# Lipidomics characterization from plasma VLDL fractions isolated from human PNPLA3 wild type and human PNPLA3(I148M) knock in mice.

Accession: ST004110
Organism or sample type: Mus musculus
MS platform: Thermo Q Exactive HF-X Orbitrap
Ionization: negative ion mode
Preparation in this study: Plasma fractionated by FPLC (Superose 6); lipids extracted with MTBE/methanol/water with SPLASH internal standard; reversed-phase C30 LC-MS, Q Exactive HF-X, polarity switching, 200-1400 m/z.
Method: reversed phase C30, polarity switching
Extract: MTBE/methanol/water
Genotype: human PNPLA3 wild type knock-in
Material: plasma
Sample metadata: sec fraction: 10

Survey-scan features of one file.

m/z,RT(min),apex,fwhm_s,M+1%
249.214,17.07,9.5e4,28,-
245.989,17.07,9.4e4,19,-
525.471,17.07,7.2e4,7,-
248.730,17.09,1.4e5,30,-
652.829,17.09,8.9e4,28,-
247.795,17.09,8.2e4,18,-
772.959,17.09,7.6e4,13,-
694.657,17.09,6.2e4,6,-
497.459,17.10,8.5e4,41,-
500.439,17.10,7.4e4,27,-
414.125,17.10,7.1e4,14,-
514.921,17.10,6.1e4,11,-
249.964,17.12,2.2e5,21,-
640.811,17.12,9.3e4,21,-
703.593,17.12,8.4e4,6,-
413.091,17.12,8.1e4,39,-
339.905,17.12,7.6e4,26,-
471.943,17.12,7.1e4,17,-
693.653,17.13,1.3e5,7,-
500.907,17.13,8.2e4,4,-
793.630,17.13,7.9e4,22,-
512.478,17.13,7.2e4,11,-
346.997,17.14,8.7e4,11,-
513.452,17.14,6.8e4,6,-
301.115,17.16,9.2e4,26,-
358.087,17.16,8.6e4,24,-
425.401,17.16,6.8e4,4,-
510.498,17.16,5.8e4,10,-
719.587,17.17,1.1e5,16,-
386.130,17.17,7.0e4,5,-
454.436,17.17,6.4e4,12,-
285.909,17.19,1.1e5,41,-
231.048,17.19,7.3e4,18,-
758.943,17.19,7.0e4,18,-
586.838,17.20,5.6e4,6,-
208.049,17.22,6.6e4,20,-
218.078,17.23,8.6e4,13,-
550.945,17.25,8.4e4,12,-
535.935,17.25,6.5e4,7,-
556.873,17.25,5.5e4,10,-
482.958,17.28,1.1e5,49,-
701.585,17.28,8.7e4,46,-
554.874,17.28,8.7e4,62,-
315.082,17.28,8.3e4,24,-
500.907,17.28,6.5e4,5,-
920.952,17.28,5.2e4,6,-
540.924,17.29,5.6e4,13,-
511.474,17.31,2.0e5,50,-
411.385,17.31,5.7e4,8,-
224.947,17.32,1.5e5,35,-
249.119,17.32,1.1e5,53,-
590.898,17.32,7.8e4,8,-
348.860,17.33,1.6e5,5,-
225.897,17.33,1.3e5,16,-
540.509,17.33,6.5e4,5,-
357.116,17.36,1.0e5,16,-
513.452,17.36,7.3e4,10,-
203.060,17.36,6.6e4,8,-
814.602,17.38,1.2e5,122,-
525.471,17.38,8.1e4,14,-
472.936,17.38,6.8e4,10,-
610.843,17.38,6.0e4,11,-
455.411,17.39,1.1e5,8,-
840.946,17.39,9.9e4,25,-
551.542,17.39,7.7e4,15,-
358.899,17.39,6.4e4,14,-
502.781,17.41,9.9e4,4,-
230.098,17.41,7.2e4,13,-
576.882,17.41,7.1e4,9,-
247.795,17.41,6.9e4,8,-
350.867,17.41,6.3e4,7,-
427.157,17.41,5.9e4,8,-
292.091,17.41,5.9e4,4,-
512.477,17.42,9.2e4,24,-
500.907,17.42,7.2e4,5,-
560.876,17.44,9.2e4,9,-
385.939,17.44,6.3e4,11,-
372.127,17.45,9.3e4,29,-
396.892,17.45,6.9e4,15,-
248.830,17.47,9.7e4,57,-
709.647,17.47,8.5e4,31,-
273.121,17.47,8.0e4,18,-
306.920,17.47,7.9e4,27,-
342.054,17.47,7.3e4,51,-
228.905,17.47,7.3e4,11,-
467.448,17.48,2.4e5,105,-
346.997,17.48,6.9e4,17,-
719.587,17.48,5.7e4,8,-
294.954,17.50,1.4e5,18,-
238.008,17.50,8.9e4,19,-
637.591,17.50,7.7e4,4,-
249.010,17.51,1.3e5,22,-
652.829,17.51,9.2e4,19,-
690.955,17.51,6.5e4,7,-
262.990,17.51,6.3e4,16,-
485.420,17.51,5.8e4,13,-
639.594,17.53,8.3e4,16,-
325.185,17.54,1.2e5,74,-
540.858,17.55,9.9e4,66,-
920.952,17.55,7.5e4,8,-
399.960,17.57,6.1e4,11,-
468.451,17.58,9.3e4,41,-
758.942,17.58,7.1e4,8,-
595.568,17.58,6.6e4,12,-
230.098,17.60,7.8e4,6,-
582.909,17.60,7.0e4,17,-
339.905,17.60,5.2e4,7,-
304.914,17.61,9.3e4,6,-
301.115,17.63,8.9e4,17,-
218.078,17.63,8.7e4,11,-
584.534,17.63,7.5e4,8,-
497.459,17.63,7.1e4,10,-
500.906,17.63,6.4e4,10,-
317.966,17.66,2.1e5,6,-
247.984,17.66,1.9e5,7,-
983.841,17.66,1.0e5,6,-
209.926,17.66,8.4e4,39,-
579.573,17.66,6.9e4,6,-
743.596,17.66,6.9e4,14,-
590.898,17.66,5.8e4,5,-
731.623,17.66,5.6e4,5,-
367.908,17.67,1.5e5,9,-
770.962,17.69,1.3e5,28,-
357.116,17.69,1.1e5,10,-
266.910,17.69,6.8e4,25,-
610.843,17.69,6.3e4,10,-
203.060,17.69,5.9e4,8,-
484.955,17.70,1.0e5,66,-
209.154,17.70,9.7e4,21,-
239.903,17.70,8.5e4,18,-
224.944,17.72,1.4e5,18,-
560.876,17.72,1.2e5,12,-
425.401,17.72,9.5e4,36,-
230.041,17.72,9.2e4,326,-
525.471,17.72,7.3e4,8,-
565.558,17.72,6.9e4,7,-
311.048,17.72,6.8e4,6,-
458.895,17.72,6.5e4,10,-
212.965,17.72,5.2e4,11,-
241.095,17.73,8.3e4,11,-
312.911,17.73,6.0e4,8,-
550.945,17.75,8.9e4,28,-
249.002,17.76,2.3e5,4,-
701.585,17.76,1.0e5,23,-
481.464,17.77,2.5e5,123,-
349.875,17.77,7.0e4,9,-
510.498,17.77,6.8e4,9,-
288.937,17.77,5.8e4,5,-
346.997,17.77,5.4e4,5,-
551.542,17.80,8.2e4,20,-
658.820,17.80,7.2e4,22,-
287.070,17.82,9.4e4,55,-
264.934,17.82,7.7e4,19,-
313.047,17.82,6.7e4,5,-
500.439,17.83,1.0e5,35,-
624.860,17.87,1.0e5,49,-
550.881,17.87,9.5e4,55,-
427.156,17.87,7.3e4,9,-
590.898,17.87,5.6e4,4,-
248.730,17.88,1.8e5,28,-
793.630,17.88,6.9e4,5,-
500.906,17.88,5.8e4,7,-
357.117,17.89,9.0e4,5,-
385.940,17.89,8.0e4,5,-
306.919,17.89,8.0e4,23,-
582.909,17.89,6.5e4,11,-
399.960,17.89,6.2e4,8,-
250.160,17.91,9.7e4,18,-
553.522,17.91,7.3e4,12,-
249.214,17.92,1.2e5,35,-
512.477,17.92,8.6e4,12,-
230.041,17.92,8.0e4,31,-
247.795,17.92,7.6e4,6,-
536.864,17.94,9.3e4,26,-
249.964,17.95,2.4e5,41,-
224.942,17.95,1.4e5,12,-
690.956,17.95,9.0e4,17,-
991.904,17.97,1.1e5,6,-
300.082,17.97,9.3e4,45,-
467.949,17.97,7.4e4,8,-
762.603,17.98,9.0e4,32,-
743.596,18.00,9.8e4,16,-
513.452,18.00,8.7e4,9,-
241.095,18.00,5.7e4,14,-
709.647,18.01,1.1e5,30,-
249.117,18.01,8.8e4,25,-
455.411,18.01,8.1e4,4,-
209.926,18.01,7.5e4,13,-
317.965,18.03,2.1e5,11,-
371.902,18.03,2.0e5,8,-
220.878,18.03,2.0e5,6,-
238.932,18.03,1.7e5,9,-
285.909,18.03,1.6e5,7,-
200.919,18.03,1.5e5,89,-
202.918,18.03,1.4e5,23,-
247.983,18.03,1.4e5,11,-
560.876,18.03,1.4e5,16,-
218.078,18.03,1.4e5,19,-
701.585,18.03,1.1e5,71,-
208.073,18.03,1.1e5,24,-
